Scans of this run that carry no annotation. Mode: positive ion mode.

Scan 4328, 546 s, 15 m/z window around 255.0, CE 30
51.9408, 19%; 55.0549, 21%; 57.0706, 76%; 67.0548, 26%; 69.0705, 43%; 71.0862, 31%; 80.9484, 40%; 81.0704, 41%; 83.0860, 30%; 88.0759, 17%; 93.0371, 25%; 95.0859, 47%; 98.9844, 34%; 107.0857, 24%; 109.1013, 39%; 121.1013, 23%; 123.1167, 20%; 167.0854, 27%; 185.0291, 34%; 209.1165, 28%; 215.0395, 47%; 218.8681, 19%; 245.0501, 43%; 249.1842, 100%; 250.1879, 24%; 251.1263, 29%; 253.1427, 22%; 255.0634, 33%

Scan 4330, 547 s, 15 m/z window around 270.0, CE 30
51.9408, 24%; 55.0550, 29%; 57.0706, 100%; 67.0549, 34%; 69.0705, 48%; 70.0658, 30%; 71.0862, 51%; 81.0703, 53%; 83.0860, 36%; 85.1017, 20%; 88.0762, 54%; 93.0371, 23%; 95.0859, 68%; 97.1015, 23%; 102.0918, 18%; 106.0864, 28%; 107.0853, 19%; 109.1013, 40%; 121.1014, 26%; 123.0803, 17%; 123.1170, 19%; 167.0728, 19%; 182.0962, 62%; 218.8680, 54%; 219.8759, 18%; 220.8846, 31%; 236.8784, 21%; 256.2629, 29%

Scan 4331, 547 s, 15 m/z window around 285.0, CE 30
51.9407, 19%; 55.0550, 24%; 57.0707, 53%; 67.0548, 26%; 69.0705, 49%; 71.0861, 25%; 81.0704, 37%; 83.0861, 35%; 88.0761, 21%; 93.0368, 15%; 93.0704, 16%; 95.0860, 47%; 97.1016, 27%; 102.9484, 28%; 107.0856, 18%; 109.1014, 32%; 121.1013, 16%; 135.1167, 16%; 149.0233, 31%; 208.8838, 14%; 218.8684, 39%; 220.8837, 56%; 242.2471, 26%; 281.2950, 33%; 282.2779, 100%; 283.2582, 35%; 284.2947, 56%; 285.2984, 17%

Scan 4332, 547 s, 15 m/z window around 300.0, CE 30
51.9407, 28%; 55.0550, 29%; 57.0706, 100%; 64.9780, 22%; 67.0549, 41%; 69.0705, 66%; 71.0861, 43%; 80.9485, 37%; 81.0705, 62%; 83.0861, 46%; 88.0760, 25%; 90.9771, 39%; 93.0371, 62%; 93.0703, 26%; 95.0859, 76%; 97.0651, 28%; 107.0856, 34%; 109.1015, 52%; 111.1170, 22%; 121.1012, 34%; 123.1171, 24%; 135.1167, 23%; 218.8681, 85%; 220.8849, 42%; 282.2791, 28%; 295.1154, 25%; 295.2268, 23%; 299.0622, 34%

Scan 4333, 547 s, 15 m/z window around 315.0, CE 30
57.0342, 8%; 57.0706, 36%; 59.0320, 12%; 61.0111, 15%; 67.0550, 11%; 69.0705, 19%; 71.0862, 23%; 73.0474, 14%; 75.0266, 26%; 77.0423, 68%; 79.0215, 19%; 81.0704, 16%; 83.0860, 20%; 85.1017, 13%; 91.0579, 78%; 93.0370, 100%; 95.0163, 9%; 95.0859, 18%; 97.1015, 14%; 105.0734, 23%; 109.1013, 13%; 209.1170, 23%; 237.1118, 21%; 309.2029, 12%; 310.3085, 12%; 311.0979, 11%; 313.2733, 61%; 314.2764, 14%

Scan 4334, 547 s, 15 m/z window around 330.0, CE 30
57.0706, 4%; 67.0548, 3%; 71.0860, 3%; 75.0266, 44%; 81.0703, 4%; 93.0370, 100%; 94.0361, 6%; 95.0162, 3%; 95.0338, 4%; 95.0858, 4%; 115.0575, 4%; 209.1190, 6%; 210.1269, 4%; 239.1539, 64%; 240.1574, 11%; 253.1697, 4%; 272.1430, 5%; 286.1578, 3%; 315.1857, 13%; 316.1925, 29%; 317.1963, 6%; 325.2917, 50%; 326.2951, 11%; 327.0775, 4%; 328.3388, 4%; 329.1999, 7%; 330.2077, 5%; 330.3356, 4%

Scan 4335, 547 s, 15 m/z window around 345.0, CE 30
57.0706, 15%; 59.0319, 22%; 61.0111, 20%; 67.0549, 6%; 69.0704, 10%; 71.0862, 15%; 73.0475, 22%; 75.0267, 41%; 77.0058, 4%; 77.0423, 61%; 79.0214, 17%; 81.0703, 6%; 83.0859, 10%; 85.1018, 6%; 91.0578, 77%; 93.0370, 100%; 95.0162, 5%; 95.0858, 7%; 97.1015, 17%; 105.0732, 28%; 111.1166, 8%; 119.0889, 10%; 133.1042, 6%; 147.1193, 4%; 329.3229, 76%; 330.3244, 19%; 341.3053, 17%; 343.3386, 12%

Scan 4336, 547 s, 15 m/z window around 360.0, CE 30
55.0550, 8%; 57.0707, 25%; 64.9779, 7%; 67.0549, 11%; 69.0705, 13%; 71.0861, 14%; 75.0266, 24%; 80.9483, 9%; 81.0703, 16%; 83.0860, 10%; 85.1016, 6%; 90.9772, 10%; 91.0575, 6%; 93.0370, 100%; 95.0858, 19%; 97.1016, 11%; 107.0525, 26%; 109.1014, 15%; 123.1169, 7%; 267.2682, 10%; 323.2762, 35%; 324.2773, 12%; 341.3047, 17%; 345.3163, 6%; 353.2655, 77%; 354.2686, 24%; 355.3074, 10%; 358.3648, 8%

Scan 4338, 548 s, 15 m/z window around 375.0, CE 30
55.0549, 14%; 57.0706, 30%; 64.9779, 13%; 67.0547, 14%; 69.0705, 21%; 71.0863, 18%; 73.0472, 15%; 75.0266, 28%; 77.0423, 31%; 79.0212, 16%; 80.9484, 29%; 81.0704, 26%; 83.0859, 17%; 89.0603, 19%; 91.0579, 56%; 93.0370, 100%; 95.0860, 27%; 97.1013, 11%; 107.0521, 12%; 107.0854, 12%; 109.1015, 19%; 123.1163, 11%; 195.1218, 17%; 329.3229, 18%; 343.3372, 17%; 357.3534, 40%; 358.3569, 14%; 368.3334, 16%

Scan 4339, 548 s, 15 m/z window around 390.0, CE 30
55.0550, 9%; 57.0705, 23%; 64.9781, 12%; 67.0549, 9%; 69.0705, 21%; 71.0861, 21%; 75.0266, 7%; 80.9483, 21%; 81.0704, 19%; 82.9454, 8%; 83.0860, 12%; 89.0602, 16%; 93.0370, 17%; 95.0859, 23%; 97.0651, 7%; 97.1016, 8%; 107.0527, 18%; 107.0859, 6%; 109.1013, 16%; 111.1171, 7%; 123.1168, 10%; 149.0232, 100%; 150.0265, 9%; 167.0334, 20%; 195.1222, 17%; 197.2010, 27%; 198.1858, 7%; 377.3535, 16%

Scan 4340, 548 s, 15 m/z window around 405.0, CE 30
55.0550, 15%; 57.0706, 17%; 64.9780, 18%; 67.0549, 14%; 69.0706, 19%; 71.0862, 18%; 75.0267, 13%; 77.0422, 13%; 80.9484, 44%; 81.0705, 16%; 83.0860, 15%; 85.1016, 10%; 89.0602, 17%; 91.0579, 14%; 93.0370, 39%; 95.0859, 29%; 97.1013, 11%; 107.0526, 64%; 109.1012, 22%; 117.0732, 13%; 123.0805, 12%; 123.1166, 10%; 147.0655, 15%; 167.0554, 10%; 195.1231, 19%; 399.3479, 100%; 400.3504, 48%; 401.3448, 24%

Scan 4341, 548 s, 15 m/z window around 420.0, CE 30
55.0550, 11%; 57.0706, 50%; 59.0610, 11%; 64.9780, 16%; 69.0706, 20%; 71.0862, 65%; 75.0267, 12%; 80.9483, 27%; 81.0703, 12%; 83.0860, 12%; 85.1016, 51%; 89.0603, 18%; 90.9770, 17%; 93.0371, 26%; 95.0860, 18%; 97.1016, 12%; 107.0527, 27%; 109.1013, 13%; 119.0856, 100%; 120.0891, 13%; 127.1481, 14%; 133.0859, 12%; 149.0231, 66%; 171.0141, 23%; 185.0297, 29%; 237.0789, 33%; 239.1493, 23%; 413.2649, 13%

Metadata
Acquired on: Thermo Q Exactive Orbitrap
Study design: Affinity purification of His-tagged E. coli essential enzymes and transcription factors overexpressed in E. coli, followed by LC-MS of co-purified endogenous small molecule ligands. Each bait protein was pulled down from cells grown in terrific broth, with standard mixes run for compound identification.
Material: small molecule standard mixes
Run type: standard
Method: positive ion mode, C18 reversed phase
This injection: chromatography: Reversed phase; Thermo Hypersil GOLD aQ C18 (100 x 2.1mm,1.9um); pulldowngroup: standards
Title: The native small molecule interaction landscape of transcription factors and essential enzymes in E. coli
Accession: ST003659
